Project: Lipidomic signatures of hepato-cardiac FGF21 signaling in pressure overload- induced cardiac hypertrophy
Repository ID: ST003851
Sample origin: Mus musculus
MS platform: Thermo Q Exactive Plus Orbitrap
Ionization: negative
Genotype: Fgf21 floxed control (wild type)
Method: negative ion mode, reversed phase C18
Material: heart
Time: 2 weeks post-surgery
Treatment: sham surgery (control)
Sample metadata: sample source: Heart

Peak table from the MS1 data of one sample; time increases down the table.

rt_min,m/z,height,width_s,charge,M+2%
0.25,212.910,2.4e5,28,-,-
0.49,215.845,2.2e5,31,-,-
0.51,221.829,1.4e5,3,-,-
0.51,220.832,1.0e5,2,-,-
0.52,163.896,1.7e5,7,-,-
0.55,183.005,1.9e5,9,-,-
0.55,501.002,1.2e5,9,-,-
0.55,349.013,8.3e4,7,-,-
0.58,187.097,3.5e5,7,-,-
0.58,173.081,2.8e5,7,-,-
0.58,171.065,2.5e5,7,-,-
0.58,485.008,2.4e5,8,-,-
0.58,231.010,1.6e5,10,-,-
0.58,227.092,1.4e5,6,-,-
0.58,185.081,9.8e4,10,-,-
0.58,454.927,9.5e4,9,-,-
0.62,203.945,2.0e5,5,-,-
0.62,201.957,1.9e5,6,-,-
0.62,231.931,1.8e5,9,-,-
0.62,178.977,1.6e5,12,-,-
0.62,161.934,1.6e5,5,-,-
0.62,206.972,1.5e5,15,-,-
0.62,262.910,1.4e5,7,-,-
0.62,276.954,1.3e5,5,-,-
0.62,229.952,9.0e4,5,-,-
0.62,201.112,7.2e4,11,-,-
0.62,211.097,6.7e4,6,-,-
0.62,169.086,6.6e4,12,-,-
0.65,173.925,3.0e5,13,-,-
0.65,162.892,2.6e5,19,-,-
0.65,297.878,2.1e5,5,-,-
0.65,160.891,2.1e5,12,-,-
0.65,159.893,2.0e5,17,-,-
0.65,306.910,1.8e5,12,-,-
0.65,156.894,1.7e5,12,-,-
0.65,242.906,1.5e5,7,-,-
0.65,201.940,1.0e5,11,-,-
0.65,158.892,1.0e5,17,-,-
0.65,309.905,9.7e4,13,-,-
0.65,228.853,8.6e4,10,-,-
